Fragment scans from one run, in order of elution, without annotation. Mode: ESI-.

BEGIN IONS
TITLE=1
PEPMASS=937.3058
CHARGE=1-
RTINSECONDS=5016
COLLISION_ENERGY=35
799.3179 100
867.7693 6
END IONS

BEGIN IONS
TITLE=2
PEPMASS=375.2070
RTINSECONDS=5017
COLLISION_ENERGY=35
329.2503 100
357.4322 56
331.3380 30
343.3845 17
339.2021 12
303.2045 10
289.1661 5
197.2311 5
307.0048 3
313.3892 3
END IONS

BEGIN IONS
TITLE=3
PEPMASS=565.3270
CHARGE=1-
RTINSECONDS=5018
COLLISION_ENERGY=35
505.3426 100
END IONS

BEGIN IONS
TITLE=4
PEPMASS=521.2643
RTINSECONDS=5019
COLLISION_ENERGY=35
433.3115 100
152.9623 9
502.4475 4
281.2783 4
END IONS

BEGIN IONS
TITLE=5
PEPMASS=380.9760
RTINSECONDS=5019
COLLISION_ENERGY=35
217.1150 100
337.1968 75
261.0681 42
119.0484 20
338.1160 13
231.0678 12
363.2700 7
336.2715 7
353.1634 5
360.8235 5
334.0921 5
362.2268 4
321.2587 4
335.1808 4
345.2908 4
168.9887 4
263.1287 4
329.2131 3
END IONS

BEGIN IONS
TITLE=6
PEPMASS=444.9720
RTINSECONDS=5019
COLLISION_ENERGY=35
381.0219 100
317.2439 4
END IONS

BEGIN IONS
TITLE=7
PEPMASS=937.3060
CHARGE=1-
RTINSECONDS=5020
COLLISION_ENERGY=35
799.3177 100
867.7777 13
807.7114 10
817.2433 8
625.3577 7
708.4728 6
504.2040 5
896.9832 5
607.2166 4
729.9234 3
END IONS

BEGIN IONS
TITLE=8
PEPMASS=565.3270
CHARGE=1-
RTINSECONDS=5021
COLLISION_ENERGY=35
505.3446 100
END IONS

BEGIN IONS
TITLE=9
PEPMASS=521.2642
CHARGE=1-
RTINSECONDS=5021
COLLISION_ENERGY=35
433.3088 100
152.9158 8
END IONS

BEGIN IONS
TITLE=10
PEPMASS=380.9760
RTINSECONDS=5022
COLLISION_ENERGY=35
217.0139 100
337.1351 44
321.1610 12
261.0414 12
363.2642 12
339.1433 11
231.0552 9
118.9449 8
334.7942 6
338.0593 6
169.0532 5
361.3350 5
362.3392 4
345.2794 4
254.9480 4
359.2385 3
364.1840 3
322.8019 3
END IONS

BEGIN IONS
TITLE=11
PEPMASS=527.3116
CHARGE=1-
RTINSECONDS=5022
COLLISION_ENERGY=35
467.3652 100
509.1152 4
END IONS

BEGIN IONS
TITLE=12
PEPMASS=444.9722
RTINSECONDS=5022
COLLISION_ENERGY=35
381.0375 100
317.0583 6
END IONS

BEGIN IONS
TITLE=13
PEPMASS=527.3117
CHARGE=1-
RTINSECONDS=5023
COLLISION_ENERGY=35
467.3665 100
510.1536 4
END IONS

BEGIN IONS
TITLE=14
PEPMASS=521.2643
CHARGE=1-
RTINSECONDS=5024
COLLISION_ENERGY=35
434.3143 100
433.3057 31
152.9547 8
END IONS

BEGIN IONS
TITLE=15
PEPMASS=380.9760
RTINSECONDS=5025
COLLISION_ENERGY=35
216.9458 100
260.9883 43
337.0453 40
321.1913 24
119.0427 22
363.4036 16
339.2119 15
362.2466 10
335.1487 9
365.2657 9
353.2585 8
169.0231 7
312.1660 6
338.0668 5
253.1953 4
345.3421 4
211.0863 4
303.3684 3
313.3225 3
301.2054 3
344.4044 3
350.1295 3
END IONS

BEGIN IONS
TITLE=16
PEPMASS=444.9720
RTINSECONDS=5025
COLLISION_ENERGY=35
381.0448 100
317.3151 4
END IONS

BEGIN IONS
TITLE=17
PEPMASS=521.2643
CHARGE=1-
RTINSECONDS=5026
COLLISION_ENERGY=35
434.3318 100
433.3817 32
152.9686 13
END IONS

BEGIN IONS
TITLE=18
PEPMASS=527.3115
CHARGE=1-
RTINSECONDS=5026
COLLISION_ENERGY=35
467.3567 100
509.3449 4
END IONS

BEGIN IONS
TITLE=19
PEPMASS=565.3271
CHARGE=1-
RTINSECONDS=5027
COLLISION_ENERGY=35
506.4308 100
505.3494 12
548.3630 3
END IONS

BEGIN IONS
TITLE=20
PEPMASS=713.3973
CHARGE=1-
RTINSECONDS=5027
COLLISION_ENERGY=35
667.1926 100
459.4487 79
690.5726 32
529.6093 29
695.3392 25
641.3049 21
581.3472 18
392.7761 16
639.7271 16
424.2551 13
505.3368 13
428.0742 12
689.6735 12
687.1165 10
462.2637 9
626.4973 9
649.3697 8
541.5534 8
633.2679 7
519.5806 6
471.5270 6
672.0002 6
582.3312 6
460.5463 5
307.1917 5
670.1075 4
669.2651 4
537.2905 4
END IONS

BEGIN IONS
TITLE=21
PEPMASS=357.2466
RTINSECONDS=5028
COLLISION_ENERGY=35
339.3220 100
323.3537 19
341.2346 13
257.2637 6
271.3202 6
313.3081 6
285.3283 4
186.9908 4
149.0180 4
END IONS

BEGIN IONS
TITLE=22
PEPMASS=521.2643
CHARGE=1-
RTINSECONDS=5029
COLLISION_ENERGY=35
434.3497 100
433.3416 37
152.9434 8
END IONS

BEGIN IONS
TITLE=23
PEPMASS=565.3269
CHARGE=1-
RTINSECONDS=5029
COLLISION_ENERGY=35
506.3775 100
505.4870 11
END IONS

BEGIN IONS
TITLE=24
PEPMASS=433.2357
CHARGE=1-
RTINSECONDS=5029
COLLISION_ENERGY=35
152.9779 100
413.1259 16
171.0191 14
387.1038 12
389.4514 7
393.0300 7
388.7732 5
401.2300 5
346.0281 4
415.4880 4
END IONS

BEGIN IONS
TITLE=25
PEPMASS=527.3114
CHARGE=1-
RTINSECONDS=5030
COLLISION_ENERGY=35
468.4504 100
467.3948 15
510.3028 5
492.1405 4
490.0210 3
END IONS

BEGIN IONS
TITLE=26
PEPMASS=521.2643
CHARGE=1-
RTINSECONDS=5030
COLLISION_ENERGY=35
435.3753 100
434.3091 21
433.3006 11
152.9594 4
477.2072 3
END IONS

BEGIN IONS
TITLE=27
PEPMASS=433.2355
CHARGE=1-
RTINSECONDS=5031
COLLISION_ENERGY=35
152.9681 100
415.2025 9
171.0316 8
387.3717 7
389.1880 4
393.1038 4
413.2104 3
END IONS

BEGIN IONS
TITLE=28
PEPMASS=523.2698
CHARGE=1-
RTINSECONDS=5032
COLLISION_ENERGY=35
435.3759 100
434.4118 29
433.3646 15
152.9672 8
END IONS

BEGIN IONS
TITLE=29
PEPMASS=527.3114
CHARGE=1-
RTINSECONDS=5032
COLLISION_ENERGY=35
468.4274 100
467.2848 11
492.1569 6
509.8322 5
510.5473 5
END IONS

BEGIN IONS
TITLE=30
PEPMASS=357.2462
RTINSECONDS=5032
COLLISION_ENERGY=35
339.2944 100
323.2823 17
313.2065 9
285.3338 7
341.3799 5
271.2254 4
259.0550 4
243.1847 4
311.3031 3
255.2527 3
273.2587 3
215.2000 3
END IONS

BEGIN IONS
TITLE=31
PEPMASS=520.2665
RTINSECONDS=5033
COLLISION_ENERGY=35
433.3705 100
280.2057 17
483.9864 12
501.4367 11
482.1954 11
153.0521 7
475.0516 5
505.5248 5
474.4108 5
400.3393 4
END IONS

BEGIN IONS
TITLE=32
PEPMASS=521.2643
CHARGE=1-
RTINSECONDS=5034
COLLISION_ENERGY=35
435.4172 100
434.3417 57
433.3613 12
153.0042 10
505.1317 6
END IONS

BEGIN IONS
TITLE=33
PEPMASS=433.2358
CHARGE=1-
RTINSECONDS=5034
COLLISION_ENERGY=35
153.0134 100
387.2196 8
415.1124 7
170.9571 6
389.3615 5
329.2140 3
373.3880 3
END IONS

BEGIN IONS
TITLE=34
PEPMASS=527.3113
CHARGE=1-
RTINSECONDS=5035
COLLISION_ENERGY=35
468.4235 100
467.2732 6
492.0629 3
510.3198 3
END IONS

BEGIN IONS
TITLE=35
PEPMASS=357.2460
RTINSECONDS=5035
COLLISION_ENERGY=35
339.2843 100
323.3692 18
341.3267 11
271.2784 6
285.2984 6
313.2880 5
243.1830 5
229.2165 4
END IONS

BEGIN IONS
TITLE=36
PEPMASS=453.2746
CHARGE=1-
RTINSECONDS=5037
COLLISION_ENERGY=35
255.2313 100
407.3490 26
END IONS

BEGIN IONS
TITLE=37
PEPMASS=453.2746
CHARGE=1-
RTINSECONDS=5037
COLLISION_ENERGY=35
255.2498 100
256.2524 83
408.3716 25
215.0209 4
197.0604 4
END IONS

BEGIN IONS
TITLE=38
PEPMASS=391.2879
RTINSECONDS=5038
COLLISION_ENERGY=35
345.2786 100
327.3749 10
372.7455 10
347.2021 9
329.2224 8
337.1841 5
375.2147 5
299.3421 5
374.4469 5
313.0895 4
206.1886 3
249.0793 3
245.0407 3
END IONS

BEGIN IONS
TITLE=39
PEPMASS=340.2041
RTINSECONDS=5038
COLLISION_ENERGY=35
322.3000 100
189.1023 75
208.0204 36
243.9518 32
324.3134 19
184.1008 16
135.0358 16
296.8928 14
323.3285 12
207.0728 10
136.1389 9
257.1195 9
313.7007 6
226.2267 6
183.1298 6
284.1991 6
174.1234 5
267.2806 5
325.2465 5
225.0908 4
277.1693 4
242.2320 4
296.1498 4
END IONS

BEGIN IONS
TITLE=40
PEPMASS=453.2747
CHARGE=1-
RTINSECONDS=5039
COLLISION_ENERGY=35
255.2291 100
256.2432 32
408.4765 4
197.0421 3
END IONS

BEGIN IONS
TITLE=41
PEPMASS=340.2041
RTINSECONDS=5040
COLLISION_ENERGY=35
322.3309 100
189.1902 62
208.2074 36
323.3510 34
207.1289 19
295.8267 18
257.1440 17
134.9461 14
182.9944 13
185.2102 10
324.3091 10
297.2922 8
184.2128 7
252.1853 6
308.2921 6
148.9420 6
162.9815 5
226.0470 5
216.1021 4
198.0430 4
210.0562 4
244.0063 3
318.9079 3
END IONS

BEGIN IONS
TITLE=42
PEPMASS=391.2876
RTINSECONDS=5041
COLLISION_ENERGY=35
345.2121 100
373.2552 55
347.2668 22
300.9370 7
363.4222 6
372.0614 4
371.2140 4
373.9980 4
289.0888 4
242.2600 3
375.3863 3
END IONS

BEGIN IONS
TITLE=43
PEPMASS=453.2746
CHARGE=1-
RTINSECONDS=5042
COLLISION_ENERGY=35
255.2444 100
407.4186 8
END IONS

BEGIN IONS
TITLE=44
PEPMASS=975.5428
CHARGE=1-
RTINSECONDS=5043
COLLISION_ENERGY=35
891.7172 100
897.8608 88
799.3625 74
942.1904 65
713.1761 64
544.2209 62
940.0051 43
958.5449 37
717.1077 35
621.0841 35
579.3300 33
393.2534 31
841.3448 30
615.8328 28
691.3527 24
856.8608 24
727.5931 13
957.8655 12
END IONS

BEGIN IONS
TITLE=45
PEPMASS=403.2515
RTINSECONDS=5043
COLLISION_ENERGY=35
357.0615 100
339.2684 70
385.3111 48
359.3247 26
267.0595 9
355.2054 9
313.1198 7
319.2227 6
357.7473 6
387.2626 6
340.3310 5
325.2048 5
204.2013 5
302.7159 4
285.2872 4
341.2626 4
291.0446 4
201.0785 4
289.2389 4
END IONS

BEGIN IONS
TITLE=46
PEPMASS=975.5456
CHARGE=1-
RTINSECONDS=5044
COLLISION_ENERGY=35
960.6062 100
907.4825 83
931.6763 69
517.4866 55
957.5049 54
859.7559 43
795.3722 35
453.5010 34
959.3532 33
939.5771 33
785.2471 27
587.4200 27
679.2351 18
454.3281 18
916.1231 17
563.3475 15
END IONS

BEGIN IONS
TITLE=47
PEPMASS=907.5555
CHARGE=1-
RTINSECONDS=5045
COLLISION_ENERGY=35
863.2831 100
895.7855 85
861.6331 47
300.9313 42
713.4973 36
723.3989 32
860.9269 32
889.1349 29
453.2067 24
884.6984 24
532.0850 23
725.4891 22
846.6363 19
629.6719 19
865.1984 17
707.0390 17
819.6839 15
761.8843 14
745.6728 14
843.5206 13
720.6849 13
665.4859 11
256.8378 9
849.0920 8
751.3375 6
END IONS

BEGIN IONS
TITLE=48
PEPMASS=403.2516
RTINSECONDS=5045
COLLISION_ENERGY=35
339.2342 100
357.2698 65
385.3839 58
359.4008 35
387.3288 33
323.2927 23
325.3692 13
341.1777 12
343.2739 12
369.2573 9
340.3827 7
203.1675 6
365.1117 5
233.1161 4
381.1202 4
164.9497 4
368.0312 4
255.2635 4
END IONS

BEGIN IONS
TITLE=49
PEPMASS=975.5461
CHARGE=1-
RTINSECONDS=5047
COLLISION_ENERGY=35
454.4337 100
944.7466 42
779.3585 32
928.5794 21
823.0629 18
929.9644 17
642.6771 15
948.2480 14
854.1331 13
895.8797 13
453.4128 10
907.6672 9
631.6196 9
939.4590 8
797.2358 7
893.4214 7
913.2978 6
911.6673 5
958.4607 4
END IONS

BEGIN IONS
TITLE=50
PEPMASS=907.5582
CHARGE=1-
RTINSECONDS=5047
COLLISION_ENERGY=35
863.6437 100
889.7101 93
453.4714 63
575.2018 47
549.9578 41
625.2906 38
769.6530 37
725.1004 31
847.4019 29
801.9996 25
457.4091 24
576.2551 23
309.2932 23
811.8344 23
835.3869 20
558.8144 19
631.2895 18
564.9437 15
872.3130 13
831.7166 12
730.4371 12
861.4227 12
705.1176 10
606.4186 9
819.4608 6
753.6963 6
349.0164 6
532.4252 4
END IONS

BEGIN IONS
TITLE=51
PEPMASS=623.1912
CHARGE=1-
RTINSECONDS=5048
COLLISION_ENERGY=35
503.1271 100
459.2207 30
577.2559 7
339.1448 5
END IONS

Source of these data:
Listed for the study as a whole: Petroselinum crispum, blank sample
Acquired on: LTQ-FT (Thermo Fisher Scientific)
This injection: cultivar: Paramount; treatment: cultivation shelf grown, 15N labeled; tissue: root
Study: LC-MS analysis of parsley
Accession: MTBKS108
